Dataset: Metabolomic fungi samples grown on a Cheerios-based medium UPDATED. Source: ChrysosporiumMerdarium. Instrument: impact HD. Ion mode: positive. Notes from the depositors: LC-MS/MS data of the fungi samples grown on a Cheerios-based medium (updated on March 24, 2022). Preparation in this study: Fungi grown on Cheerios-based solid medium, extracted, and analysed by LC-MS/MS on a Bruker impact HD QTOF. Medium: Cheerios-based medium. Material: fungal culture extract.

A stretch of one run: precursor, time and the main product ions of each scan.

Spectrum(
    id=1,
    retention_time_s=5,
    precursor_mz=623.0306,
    peak_mz=np.array([269.9370,289.9424,331.9594,333.9489,351.9603,353.9546,393.9702,395.9657,413.9783,415.9716,455.9874,457.9848,475.9954,477.9884,540.0070,541.0097,558.0158,559.0185,623.0329]),
    i=np.array([44,44,63,47,77,53,167,48,152,102,133,39,229,227,1000,105,263,56,948])
)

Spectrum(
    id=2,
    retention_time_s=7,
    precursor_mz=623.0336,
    peak_mz=np.array([204.9740,269.9409,289.9435,290.9291,291.9380,331.9568,349.9678,351.9595,353.9559,393.9702,413.9773,415.9754,455.9845,457.9854,475.9937,477.9889,494.0047,540.0054,541.0092,558.0164,559.0184,623.0328]),
    i=np.array([44,39,49,49,63,100,46,51,47,215,143,80,172,104,162,325,42,805,60,265,50,1000])
)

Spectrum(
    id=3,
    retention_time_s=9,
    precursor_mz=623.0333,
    peak_mz=np.array([287.9456,289.9477,331.9541,349.9680,351.9643,373.9646,391.9716,393.9752,395.9640,413.9737,415.9753,455.9845,457.9793,475.9960,477.9875,478.9915,538.0101,540.0078,541.0069,558.0194,623.0322]),
    i=np.array([40,66,66,39,44,44,38,159,54,81,115,173,64,210,360,51,64,744,116,251,1000])
)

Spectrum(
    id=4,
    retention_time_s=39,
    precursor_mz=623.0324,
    peak_mz=np.array([289.9446,291.9386,329.9613,331.9539,351.9629,391.9714,393.9728,413.9769,415.9736,455.9903,456.9822,457.9828,475.9969,477.9883,478.9909,540.0058,541.0150,558.0182,559.0123,623.0317]),
    i=np.array([77,50,66,72,57,70,168,95,110,123,44,51,220,310,40,917,86,322,40,1000])
)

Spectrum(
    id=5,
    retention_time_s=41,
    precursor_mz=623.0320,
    peak_mz=np.array([287.9439,331.9548,333.9481,349.9613,351.9614,353.9586,393.9689,413.9771,414.9705,415.9697,455.9888,457.9836,475.9954,477.9878,478.9824,540.0068,541.0150,558.0169,623.0331]),
    i=np.array([44,133,49,48,80,51,116,163,42,77,186,76,153,378,50,979,84,303,1000])
)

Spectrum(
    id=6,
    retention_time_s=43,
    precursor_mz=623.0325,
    peak_mz=np.array([125.9913,287.9507,289.9434,331.9504,351.9622,353.9620,373.9709,393.9714,395.9705,413.9778,415.9694,455.9881,475.9943,477.9892,540.0070,541.0054,558.0154,559.0218,623.0321]),
    i=np.array([46,76,43,105,46,54,58,220,81,89,122,145,166,325,866,118,254,43,1000])
)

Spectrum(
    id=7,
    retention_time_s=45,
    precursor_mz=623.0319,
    peak_mz=np.array([245.9385,269.9372,287.9478,289.9480,290.9290,311.9489,331.9510,351.9588,352.9401,353.9515,373.9724,391.9790,393.9702,395.9717,413.9780,415.9762,455.9879,457.9810,475.9918,477.9900,540.0059,541.0004,558.0159,559.0335,602.0157,623.0325]),
    i=np.array([43,51,51,42,41,45,47,63,41,42,40,51,218,55,94,157,125,42,243,316,832,85,311,42,43,1000])
)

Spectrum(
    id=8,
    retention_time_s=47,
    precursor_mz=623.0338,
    peak_mz=np.array([289.9437,290.9321,309.9488,331.9533,333.9481,373.9654,393.9679,413.9820,415.9765,455.9868,456.9921,457.9872,475.9968,477.9910,540.0064,541.0110,558.0189,623.0334]),
    i=np.array([64,43,39,79,42,52,122,124,98,131,38,75,188,383,942,121,298,1000])
)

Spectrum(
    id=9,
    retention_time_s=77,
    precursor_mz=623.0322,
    peak_mz=np.array([274.9320,289.9441,290.9313,291.9366,331.9543,349.9660,351.9628,352.9485,393.9683,395.9687,413.9763,415.9718,455.9855,475.9948,476.9957,477.9883,478.9902,540.0062,541.0068,558.0164,623.0312]),
    i=np.array([69,64,47,37,95,42,36,49,207,54,115,70,181,197,38,236,50,745,126,285,1000])
)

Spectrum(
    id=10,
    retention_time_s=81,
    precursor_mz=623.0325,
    peak_mz=np.array([287.9536,331.9532,351.9563,393.9689,413.9763,415.9703,455.9880,457.9846,475.9935,477.9903,540.0079,541.0046,558.0180,559.0190,623.0330]),
    i=np.array([39,57,40,142,169,102,146,40,126,247,929,70,290,61,1000])
)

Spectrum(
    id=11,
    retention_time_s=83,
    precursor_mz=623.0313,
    peak_mz=np.array([186.9647,204.9771,267.9436,274.9287,289.9471,331.9573,337.1119,351.9637,352.9447,353.9533,393.9722,413.9841,415.9764,455.9892,457.9872,475.9986,477.9904,540.0075,541.0093,558.0181,602.0320,623.0323]),
    i=np.array([45,35,36,46,39,39,36,59,33,34,183,84,108,148,54,172,293,905,108,255,55,1000])
)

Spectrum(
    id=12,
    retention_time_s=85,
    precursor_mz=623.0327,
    peak_mz=np.array([287.9524,309.9532,331.9547,351.9606,353.9547,393.9737,413.9747,415.9771,455.9879,457.9864,475.9938,477.9863,478.9811,540.0076,541.0091,558.0177,623.0321]),
    i=np.array([32,34,67,107,42,170,104,103,124,65,89,214,37,736,59,226,1000])
)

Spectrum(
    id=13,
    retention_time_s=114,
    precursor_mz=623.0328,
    peak_mz=np.array([245.9357,248.9841,285.9528,289.9442,331.9556,351.9636,353.9540,393.9724,413.9770,415.9683,455.9862,457.9873,475.9927,477.9898,540.0067,541.0102,558.0188,559.0164,623.0312]),
    i=np.array([35,36,40,55,81,56,42,156,91,92,165,64,233,277,827,53,337,35,1000])
)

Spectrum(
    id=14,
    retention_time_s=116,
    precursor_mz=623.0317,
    peak_mz=np.array([269.9411,289.9450,292.9232,329.9618,331.9528,333.9493,351.9578,373.9655,393.9724,395.9717,413.9775,415.9729,455.9860,457.9851,475.9906,476.9992,477.9898,478.9896,540.0037,541.0065,558.0156,559.0085,623.0314]),
    i=np.array([51,87,39,37,93,41,43,62,194,41,148,116,181,85,222,47,318,46,822,126,287,42,1000])
)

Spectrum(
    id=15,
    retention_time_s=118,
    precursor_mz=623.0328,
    peak_mz=np.array([125.9938,245.9428,274.9308,287.9472,289.9436,329.9593,331.9594,351.9609,353.9579,373.9655,393.9691,395.9700,413.9788,415.9722,455.9865,457.9784,475.9935,477.9885,540.0056,541.0083,558.0178,623.0309]),
    i=np.array([60,37,34,49,76,33,91,67,60,46,135,46,77,112,197,40,154,274,870,142,254,1000])
)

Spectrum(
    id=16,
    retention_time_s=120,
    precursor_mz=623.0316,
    peak_mz=np.array([267.9401,269.9400,289.9452,292.9229,309.9521,331.9564,351.9587,353.9573,391.9795,393.9697,395.9625,413.9808,415.9749,455.9906,475.9925,477.9877,478.9872,540.0065,541.0073,558.0161,559.0208,623.0333]),
    i=np.array([33,33,51,33,46,88,33,43,37,191,47,109,137,174,136,269,51,714,87,292,50,1000])
)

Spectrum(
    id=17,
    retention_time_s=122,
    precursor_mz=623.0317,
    peak_mz=np.array([274.9341,329.9596,331.9545,351.9611,353.9544,393.9728,395.9687,413.9781,415.9745,416.9574,455.9880,457.9890,475.9904,476.9920,477.9901,478.9831,540.0057,541.0058,558.0168,623.0306]),
    i=np.array([47,43,110,61,73,162,44,138,133,46,191,58,177,78,300,52,861,134,394,1000])
)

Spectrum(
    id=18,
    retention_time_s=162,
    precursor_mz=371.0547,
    peak_mz=np.array([95.0877,120.0807,121.0639,135.0451,180.0383,181.0408,201.0981,209.0758,247.0262,249.0148,260.0258,261.0224,271.1017,272.1065,304.0456,305.0476,316.0499,317.0445,371.0542]),
    i=np.array([34,33,43,39,45,42,39,45,37,32,49,53,39,36,57,114,32,85,1000])
)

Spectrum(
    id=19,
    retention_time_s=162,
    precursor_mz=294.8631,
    peak_mz=np.array([81.0714,85.0676,99.0455,102.0915,115.0421,123.0832,123.1182,143.0949,145.0496,156.1067,159.0657,177.0869,184.0997,193.1414,198.1375,202.1083,203.1123,207.0983,216.1236,217.1261,227.1388,228.1279,237.1119,238.1160,245.1496,284.1874,293.1363,293.1674]),
    i=np.array([291,77,54,523,100,72,546,355,589,101,331,64,57,80,49,1000,209,79,553,76,96,67,219,64,144,100,183,73])
)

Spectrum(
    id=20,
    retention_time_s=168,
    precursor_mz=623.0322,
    peak_mz=np.array([156.0114,269.9395,285.0238,289.9415,307.1320,311.1461,311.9498,323.1447,329.9629,331.9596,337.1017,339.1437,341.1590,351.9602,353.9572,393.9734,411.9830,413.9762,414.9732,415.9723,455.9906,457.9883,475.9944,477.9891,540.0059,541.0073,558.0140,623.0340]),
    i=np.array([86,46,54,59,42,42,41,45,54,52,59,59,84,49,43,127,41,95,50,181,131,43,199,273,773,96,284,1000])
)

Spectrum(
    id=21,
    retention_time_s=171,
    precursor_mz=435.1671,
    peak_mz=np.array([111.0443,120.0799,129.0564,171.0703,177.0581,191.0685,205.0845,231.0669,233.0838,247.0658,247.0961,249.0732,259.0630,263.0542,273.0782,283.0637,296.0892,301.1105,307.0826,307.1198,317.0996,319.0840,320.0861,361.1279,362.1309,379.1396,380.1452,381.1410]),
    i=np.array([58,61,68,66,72,70,81,72,85,65,61,98,159,69,64,86,82,73,84,143,60,310,52,262,68,1000,138,58])
)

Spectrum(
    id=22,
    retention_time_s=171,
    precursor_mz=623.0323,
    peak_mz=np.array([181.0857,209.0809,269.9388,289.9462,291.9403,323.1404,331.9571,333.9499,341.1515,351.9618,352.9486,353.1563,393.9676,395.9730,413.9781,415.9737,455.9906,457.9911,475.9950,477.0005,477.9925,478.9931,540.0045,541.0128,558.0167,559.0128,602.0236,623.0325]),
    i=np.array([42,44,70,72,62,46,81,62,42,72,83,42,157,55,77,121,243,50,238,42,246,66,895,153,369,70,54,1000])
)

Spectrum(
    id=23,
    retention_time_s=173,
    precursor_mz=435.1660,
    peak_mz=np.array([129.0579,153.0554,171.0670,203.0698,205.0477,219.0662,231.0631,233.0777,235.0617,259.0621,271.0562,273.0773,277.0723,279.1158,289.0694,289.1075,301.1107,307.0823,307.1186,315.1218,317.0992,319.0822,320.0827,333.1293,361.1299,362.1363,379.1414,380.1425]),
    i=np.array([76,48,119,55,47,50,47,55,48,121,52,86,75,49,60,54,62,172,201,78,82,308,51,63,390,71,1000,193])
)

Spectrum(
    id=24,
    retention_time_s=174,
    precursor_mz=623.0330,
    peak_mz=np.array([163.0726,269.9388,287.9461,289.9438,331.9521,351.9598,353.9527,393.9700,395.9679,413.9779,415.9704,455.9880,457.9843,475.9940,477.9897,540.0065,541.0001,558.0140,559.0199,623.0320]),
    i=np.array([42,57,56,46,95,85,42,208,71,116,101,198,46,211,354,944,55,305,54,1000])
)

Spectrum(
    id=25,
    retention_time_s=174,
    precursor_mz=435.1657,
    peak_mz=np.array([111.0430,139.0382,171.0661,205.0882,217.1260,231.0639,233.0796,245.0849,247.0617,259.0614,271.0631,273.0802,275.0591,277.0744,301.0745,305.1015,307.0835,307.1193,308.1196,315.0854,317.1045,319.0822,320.0848,361.1280,362.1284,379.1399,380.1397,399.1486]),
    i=np.array([59,51,87,72,67,136,61,52,56,209,56,64,52,86,91,62,143,228,70,51,53,237,74,392,80,1000,163,49])
)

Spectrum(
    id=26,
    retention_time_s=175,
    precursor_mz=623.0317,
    peak_mz=np.array([125.9909,168.0046,183.0639,274.9325,287.9459,289.9385,331.9559,333.9529,351.9608,373.9668,393.9692,413.9760,415.9713,455.9849,457.9806,475.9948,477.9896,540.0061,541.0031,558.0176,623.0305]),
    i=np.array([51,43,36,44,38,49,91,42,94,75,114,87,104,168,60,187,252,723,113,213,1000])
)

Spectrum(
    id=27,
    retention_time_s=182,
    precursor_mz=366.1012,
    peak_mz=np.array([162.0570,163.0748,164.0775,177.0556,177.0891,178.0868,191.0588,202.0500,203.0515,220.0428,222.0225,224.0382,230.0487,232.0423,243.0871,248.0419,249.0463,250.0487,259.0484,266.0478,276.0331,276.0712,294.0446,294.0814,295.0452,296.0461,320.0944,366.1006]),
    i=np.array([198,182,80,45,55,52,58,331,85,250,468,274,82,51,61,333,81,67,47,197,47,89,1000,104,105,69,64,71])
)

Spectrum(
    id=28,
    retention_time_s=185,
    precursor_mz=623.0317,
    peak_mz=np.array([209.0753,287.9509,307.1509,309.1361,311.9509,331.9552,341.1530,350.2213,351.2331,351.9605,361.1389,393.9704,413.9777,415.9694,416.9541,455.9889,457.9867,475.9945,477.9880,540.0058,541.0084,558.0173,559.0202,623.0332]),
    i=np.array([65,62,58,46,55,94,48,241,68,84,44,131,80,108,52,157,74,145,348,851,100,327,59,1000])
)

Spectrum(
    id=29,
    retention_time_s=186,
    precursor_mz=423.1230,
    peak_mz=np.array([123.0853,146.0576,202.0501,220.0428,222.0206,224.0387,230.0438,232.0421,248.0383,249.0439,250.0563,256.0992,259.0444,260.0370,274.1075,276.0683,289.0724,302.0876,320.0929,323.0753,331.0608,332.0656,342.0509,351.0660,352.0679,353.0687,420.1778,421.1779]),
    i=np.array([46,49,262,118,180,68,100,69,1000,203,95,82,54,51,88,59,47,161,218,54,85,47,51,661,62,63,50,60])
)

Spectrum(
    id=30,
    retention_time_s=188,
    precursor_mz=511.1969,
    peak_mz=np.array([151.9637,165.0637,237.1116,267.1189,274.9986,276.9975,283.0993,291.0993,295.1187,295.1554,323.1389,339.1400,367.0786,379.1553,383.0739,421.1280,423.1489,438.1603,439.1398,440.1027,440.1425,441.1484,447.1852,493.1835,494.1923,495.2002,509.1801,511.1999]),
    i=np.array([89,91,109,234,218,131,83,88,91,90,111,104,159,87,118,184,192,107,1000,102,194,98,108,597,180,93,83,441])
)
